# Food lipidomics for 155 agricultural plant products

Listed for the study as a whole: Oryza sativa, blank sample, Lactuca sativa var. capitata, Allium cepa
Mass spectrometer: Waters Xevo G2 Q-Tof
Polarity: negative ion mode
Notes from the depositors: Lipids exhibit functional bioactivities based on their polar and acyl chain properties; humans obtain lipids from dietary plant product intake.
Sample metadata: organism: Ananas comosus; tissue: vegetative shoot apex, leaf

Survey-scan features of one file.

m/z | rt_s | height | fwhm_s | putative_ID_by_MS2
1035.791 | 409 | 3.1e3 | 5 |
856.679 | 410 | 4.5e3 | 5 |
671.460 | 410 | 1.2e3 | 7 |
1059.809 | 410 | 1.3e3 | 5 |
479.483 | 412 | 1.2e4 | 4 |
1061.791 | 412 | 2.3e3 | 6 |
609.528 | 413 | 1.3e3 | 6 |
197.807 | 414 | 1.1e3 | 6 |
862.621 | 414 | 1.8e3 | 5 |
671.468 | 415 | 9.7e2 | 8 |
583.508 | 416 | 3.7e4 | 5 | C39H67O3-
1449.962 | 416 | 1.2e3 | 8 |
695.458 | 417 | 9.8e2 | 6 |
158.975 | 418 | 1.9e3 | 9 |
1447.957 | 418 | 2.7e3 | 9 |
882.688 | 421 | 1.1e3 | 3 |
133.015 | 422 | 1.1e3 | 2 |
673.483 | 424 | 1.2e3 | 3 |
1037.790 | 425 | 1.8e3 | 3 |
870.695 | 425 | 1.5e3 | 5 |
1038.780 | 425 | 1.0e3 | 2 |
1035.805 | 425 | 1.5e3 | 3 |
1037.783 | 425 | 2.0e3 | 3 |
180.839 | 426 | 1.1e3 | 8 |
299.200 | 427 | 9.3e2 | 15 |
180.838 | 428 | 1.1e3 | 5 |
796.630 | 428 | 9.2e2 | 4 |
795.628 | 429 | 1.1e3 | 5 |
1063.805 | 430 | 1.7e3 | 4 |
695.463 | 430 | 1.0e3 | 6 |
598.531 | 431 | 1.5e3 | 4 |
649.609 | 433 | 1.9e3 | 4 |
1449.979 | 434 | 2.3e3 | 7 |
1450.982 | 434 | 1.8e3 | 10 |
180.840 | 436 | 1.0e3 | 13 |
695.472 | 437 | 1.1e3 | 4 |
178.842 | 439 | 2.6e3 | 8 |
884.710 | 439 | 9.6e2 | 5 |
695.463 | 439 | 9.0e2 | 3 |
176.843 | 439 | 2.0e3 | 12 |
100.933 | 439 | 2.0e3 | 30 |
534.531 | 440 | 9.6e2 | 1 |
533.529 | 440 | 1.8e3 | 4 |
507.514 | 441 | 6.9e3 | 4 |
638.558 | 441 | 1.0e3 | 6 |
637.553 | 443 | 2.0e3 | 5 |
611.540 | 445 | 2.1e4 | 6 |
695.465 | 447 | 1.1e3 | 6 |
197.810 | 450 | 1.1e3 | 2 |
671.463 | 451 | 1.2e3 | 10 |
559.540 | 452 | 9.5e2 | 2 |
180.840 | 452 | 1.3e3 | 13 |
559.550 | 452 | 1.1e3 | 7 |
178.842 | 457 | 2.5e3 | 37 |
625.553 | 458 | 2.6e3 | 2 |
158.972 | 458 | 1.1e3 | 2 |
677.645 | 459 | 2.7e3 | 3 |
197.809 | 460 | 1.1e3 | 5 |
697.479 | 460 | 9.4e2 | 14 |
109.040 | 466 | 9.5e2 | 9 |
969.793 | 467 | 8.9e2 | 4 |
695.459 | 468 | 1.2e3 | 3 |
561.562 | 469 | 5.4e3 | 5 |
665.589 | 469 | 4.8e3 | 5 |
535.545 | 471 | 4.7e3 | 5 |
957.778 | 471 | 1.1e3 | 8 |
197.806 | 471 | 9.5e2 | 7 |
639.572 | 471 | 1.1e4 | 6 |
748.617 | 471 | 9.4e3 | 7 |
671.467 | 475 | 1.0e3 | 5 |
691.606 | 475 | 9.9e2 | 5 |
158.977 | 476 | 1.2e3 | 2 |
197.809 | 476 | 8.9e2 | 8 |
961.764 | 479 | 1.5e3 | 3 |
923.761 | 479 | 1.2e3 | 5 |
971.794 | 479 | 3.8e3 | 5 |
972.793 | 480 | 2.3e3 | 6 |
587.579 | 481 | 2.6e3 | 4 |
671.472 | 481 | 1.1e3 | 3 |
176.843 | 485 | 1.6e3 | 12 |
133.015 | 486 | 9.2e2 | 2 |
299.201 | 490 | 9.1e2 | 4 |
695.462 | 491 | 9.0e2 | 5 |
986.814 | 492 | 1.2e3 | 5 |
100.935 | 493 | 1.2e3 | 2 |
985.812 | 494 | 1.7e3 | 6 |
299.202 | 495 | 9.1e2 | 3 |
195.810 | 496 | 9.7e2 | 1 |
693.619 | 497 | 4.7e3 | 5 |
589.593 | 498 | 5.8e3 | 5 |
197.806 | 498 | 9.3e2 | 3 |
667.604 | 499 | 3.9e3 | 5 |
195.813 | 499 | 1.0e3 | 3 |
590.594 | 499 | 1.9e3 | 3 |
563.582 | 501 | 2.1e3 | 4 |
668.612 | 501 | 1.9e3 | 2 |
176.844 | 502 | 1.5e3 | 5 |
100.935 | 503 | 1.2e3 | 2 |
951.788 | 504 | 2.8e3 | 6 |
176.840 | 504 | 2.2e3 | 2 |
100.933 | 504 | 1.8e3 | 5 |
615.606 | 504 | 1.5e3 | 4 |
180.839 | 505 | 1.6e3 | 4 |
952.791 | 505 | 1.9e3 | 4 |
1000.828 | 507 | 1.4e3 | 4 |
999.830 | 507 | 1.3e3 | 2 |
697.481 | 508 | 8.9e2 | 10 |
615.614 | 509 | 1.2e3 | 3 |
671.467 | 509 | 1.1e3 | 8 |
109.041 | 512 | 9.5e2 | 1 |
144.876 | 513 | 9.7e2 | 2 |
109.042 | 516 | 1.1e3 | 2 |
671.465 | 519 | 1.0e3 | 17 |
320.717 | 523 | 1.0e3 | 2 |
176.844 | 523 | 2.0e3 | 20 |
721.651 | 525 | 1.3e3 | 5 |
299.199 | 526 | 9.1e2 | 2 |
673.477 | 527 | 9.3e2 | 3 |
617.621 | 527 | 3.3e3 | 5 |
320.721 | 527 | 1.1e3 | 2 |
618.623 | 528 | 9.7e2 | 3 |
979.816 | 529 | 2.6e3 | 5 |
180.839 | 530 | 1.1e3 | 2 |
617.626 | 531 | 1.5e3 | 2 |
299.201 | 534 | 9.6e2 | 10 |
299.203 | 539 | 1.2e3 | 3 |
761.741 | 539 | 8.8e2 | 3 |
671.464 | 540 | 1.3e3 | 6 |
176.844 | 550 | 1.7e3 | 14 |
180.840 | 550 | 1.3e3 | 26 |
158.979 | 551 | 9.5e2 | 2 |
158.976 | 551 | 1.4e3 | 11 |
109.041 | 553 | 9.9e2 | 6 |
176.841 | 554 | 1.4e3 | 3 |
1008.850 | 555 | 1.0e3 | 4 |
195.811 | 556 | 1.0e3 | 3 |
1007.847 | 556 | 1.2e3 | 5 |
158.974 | 557 | 1.3e3 | 3 |
176.844 | 557 | 1.8e3 | 12 |
299.201 | 558 | 1.0e3 | 23 |
109.040 | 559 | 1.2e3 | 2 |
697.481 | 560 | 9.1e2 | 2 |
671.469 | 561 | 1.0e3 | 7 |
158.977 | 568 | 1.3e3 | 5 |
671.459 | 568 | 1.0e3 | 4 |
299.203 | 568 | 9.4e2 | 3 |
109.039 | 569 | 8.9e2 | 4 |
176.846 | 572 | 1.7e3 | 4 |
671.466 | 577 | 1.3e3 | 2 |
673.485 | 578 | 1.1e3 | 2 |
299.199 | 578 | 9.7e2 | 2 |
158.976 | 580 | 1.9e3 | 7 |
299.204 | 580 | 1.2e3 | 5 |
197.809 | 582 | 9.0e2 | 1 |
180.840 | 583 | 1.5e3 | 11 |
299.199 | 583 | 1.1e3 | 4 |
299.202 | 593 | 1.1e3 | 10 |
176.844 | 597 | 2.0e3 | 35 |
178.842 | 598 | 2.9e3 | 198 |
100.933 | 605 | 1.7e3 | 12 |
158.975 | 606 | 1.6e3 | 7 |
180.841 | 608 | 1.6e3 | 45 |
299.201 | 608 | 1.3e3 | 11 |
180.837 | 615 | 1.3e3 | 3 |
176.844 | 616 | 1.7e3 | 10 |
109.040 | 618 | 1.3e3 | 2 |
180.838 | 623 | 1.3e3 | 2 |
180.837 | 625 | 9.3e2 | 3 |
100.933 | 625 | 1.4e3 | 2 |
671.471 | 625 | 9.7e2 | 5 |
299.200 | 628 | 1.2e3 | 4 |
109.041 | 628 | 1.2e3 | 3 |
180.837 | 632 | 1.3e3 | 2 |
109.040 | 633 | 9.8e2 | 3 |
671.469 | 633 | 1.2e3 | 3 |
176.844 | 635 | 1.5e3 | 15 |
158.975 | 636 | 1.4e3 | 3 |
300.201 | 637 | 9.3e2 | 2 |
299.201 | 645 | 9.9e2 | 5 |
100.932 | 647 | 1.7e3 | 2 |
671.473 | 650 | 1.1e3 | 5 |
158.975 | 651 | 1.3e3 | 7 |
133.011 | 658 | 9.7e2 | 2 |
180.840 | 659 | 1.3e3 | 30 |
109.041 | 666 | 1.0e3 | 6 |
180.837 | 666 | 1.4e3 | 6 |
180.840 | 671 | 1.6e3 | 19 |
100.933 | 682 | 1.2e3 | 11 |
109.040 | 684 | 1.2e3 | 2 |
100.936 | 689 | 1.2e3 | 2 |
180.838 | 691 | 1.5e3 | 2 |
671.463 | 692 | 1.1e3 | 1 |
109.039 | 696 | 1.3e3 | 4 |
109.040 | 700 | 1.0e3 | 4 |
299.202 | 702 | 9.6e2 | 2 |
180.840 | 705 | 1.2e3 | 21 |
158.975 | 708 | 1.6e3 | 3 |
144.884 | 708 | 1.1e3 | 3 |
671.467 | 709 | 1.2e3 | 2 |
299.201 | 712 | 1.0e3 | 3 |
